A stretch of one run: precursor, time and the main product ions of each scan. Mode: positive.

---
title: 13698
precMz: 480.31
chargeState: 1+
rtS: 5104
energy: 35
peak_mz: [339.25, 462.30]
y: [100, 4]

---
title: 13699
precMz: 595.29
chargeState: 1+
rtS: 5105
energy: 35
peak_mz: [260.99, 278.88, 317.22, 335.32, 577.21]
y: [5, 5, 6, 100, 32]

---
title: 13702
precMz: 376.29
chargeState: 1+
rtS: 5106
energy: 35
peak_mz: [184.15, 240.74, 305.36, 327.24, 335.09, 341.23, 344.59, 358.08, 359.13, 367.48]
y: [9, 15, 13, 37, 19, 100, 11, 28, 48, 15]

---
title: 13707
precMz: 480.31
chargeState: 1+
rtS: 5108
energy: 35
peak_mz: [339.26]
y: [100]

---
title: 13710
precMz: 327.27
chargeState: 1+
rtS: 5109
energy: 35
peak_mz: [228.14, 249.21, 250.31, 282.24, 292.26, 310.21]
y: [4, 5, 8, 10, 5, 100]

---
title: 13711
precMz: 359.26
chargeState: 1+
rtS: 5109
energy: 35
peak_mz: [247.21, 251.30, 265.23, 315.45, 323.29, 327.15, 341.17, 342.15]
y: [4, 31, 11, 6, 7, 4, 100, 8]

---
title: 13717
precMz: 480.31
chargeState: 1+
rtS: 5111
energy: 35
peak_mz: [339.28, 462.16]
y: [100, 6]

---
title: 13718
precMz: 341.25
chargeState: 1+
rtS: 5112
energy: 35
peak_mz: [120.98, 134.97, 247.13, 323.20]
y: [5, 6, 8, 100]

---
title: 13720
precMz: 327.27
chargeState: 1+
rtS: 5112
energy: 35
peak_mz: [250.16, 282.24, 310.20]
y: [4, 8, 100]

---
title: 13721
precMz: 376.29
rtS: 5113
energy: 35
peak_mz: [139.14, 269.04, 289.39, 291.23, 326.82, 339.99, 341.15, 343.42, 358.21, 359.15]
y: [27, 19, 20, 30, 23, 19, 100, 16, 99, 38]

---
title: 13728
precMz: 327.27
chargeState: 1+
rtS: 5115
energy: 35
peak_mz: [250.14, 282.07, 310.19]
y: [4, 8, 100]

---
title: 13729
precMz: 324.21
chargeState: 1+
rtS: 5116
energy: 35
peak_mz: [268.11]
y: [100]

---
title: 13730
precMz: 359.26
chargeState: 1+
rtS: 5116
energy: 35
peak_mz: [247.15, 251.24, 265.19, 341.18]
y: [9, 22, 13, 100]

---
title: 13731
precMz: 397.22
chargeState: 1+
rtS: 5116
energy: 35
peak_mz: [241.14, 253.01, 295.04, 311.33, 323.28, 337.38, 351.22, 355.30, 356.15, 379.21]
y: [16, 8, 7, 7, 7, 7, 16, 13, 8, 100]

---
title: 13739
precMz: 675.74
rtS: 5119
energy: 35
peak_mz: [344.29, 474.55, 514.20, 545.65, 601.48, 613.56, 639.29, 648.66, 657.03, 657.71]
y: [45, 31, 22, 23, 56, 59, 80, 35, 100, 35]

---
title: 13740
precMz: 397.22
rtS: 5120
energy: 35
peak_mz: [208.95, 266.85, 337.33, 338.94, 350.87, 361.25, 375.90, 379.08, 379.70, 396.95]
y: [6, 6, 14, 7, 10, 10, 7, 100, 7, 8]

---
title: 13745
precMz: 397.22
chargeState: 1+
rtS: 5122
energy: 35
peak_mz: [150.86, 223.36, 298.81, 337.29, 339.13, 353.81, 363.10, 375.81, 378.26, 379.26]
y: [5, 5, 5, 9, 11, 6, 5, 9, 5, 100]

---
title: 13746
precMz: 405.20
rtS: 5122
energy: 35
peak_mz: [154.98, 215.09, 233.20, 273.27, 307.28, 314.97, 319.14, 351.28, 369.30, 387.19]
y: [6, 12, 10, 6, 21, 7, 9, 9, 35, 100]

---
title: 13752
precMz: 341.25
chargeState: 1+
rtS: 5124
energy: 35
peak_mz: [247.20, 307.20, 325.23]
y: [4, 6, 100]

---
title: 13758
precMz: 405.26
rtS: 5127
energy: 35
peak_mz: [154.89, 233.12, 307.29, 319.27, 333.25, 341.22, 351.31, 359.23, 369.30, 387.23]
y: [7, 8, 18, 13, 7, 9, 14, 7, 52, 100]

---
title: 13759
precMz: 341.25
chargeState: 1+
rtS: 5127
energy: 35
peak_mz: [307.18, 325.26]
y: [7, 100]

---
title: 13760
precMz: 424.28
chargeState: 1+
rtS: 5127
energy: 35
peak_mz: [242.29, 276.24, 304.32, 307.72, 352.26, 369.34, 370.26, 388.20, 406.13, 407.18]
y: [5, 5, 5, 6, 8, 5, 21, 51, 100, 30]

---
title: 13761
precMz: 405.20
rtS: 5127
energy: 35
peak_mz: [154.95, 233.09, 307.28, 315.20, 341.22, 345.26, 351.30, 359.13, 369.26, 387.22]
y: [7, 12, 14, 7, 7, 9, 13, 6, 40, 100]

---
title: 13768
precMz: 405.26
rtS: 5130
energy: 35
peak_mz: [233.14, 273.15, 307.28, 319.25, 331.21, 333.23, 345.24, 351.28, 369.25, 387.19]
y: [7, 5, 10, 10, 6, 5, 8, 12, 35, 100]

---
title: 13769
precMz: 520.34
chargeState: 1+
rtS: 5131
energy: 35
peak_mz: [184.09, 502.44]
y: [48, 100]

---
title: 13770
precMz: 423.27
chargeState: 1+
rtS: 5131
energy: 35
peak_mz: [262.28, 304.29, 352.25, 370.36, 388.20, 406.16, 407.25]
y: [7, 4, 10, 20, 37, 100, 17]

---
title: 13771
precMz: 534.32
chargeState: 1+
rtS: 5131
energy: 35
peak_mz: [393.31, 516.35]
y: [100, 14]

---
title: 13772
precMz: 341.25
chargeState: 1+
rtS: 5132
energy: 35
peak_mz: [221.11, 307.22, 325.30]
y: [5, 8, 100]

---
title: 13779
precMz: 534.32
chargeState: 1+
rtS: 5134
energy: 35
peak_mz: [393.30, 516.26]
y: [100, 12]

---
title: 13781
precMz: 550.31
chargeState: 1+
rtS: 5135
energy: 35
peak_mz: [391.34, 409.30, 531.52, 532.27]
y: [8, 5, 8, 100]

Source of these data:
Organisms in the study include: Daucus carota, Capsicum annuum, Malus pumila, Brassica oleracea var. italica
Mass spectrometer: LTQ-FT (Thermo Fisher Scientific)
Sample: isolate: KDRI2022_SE62_KP005; organism: Brassica rapa var. pekinensis; tissue: shoot
Dataset: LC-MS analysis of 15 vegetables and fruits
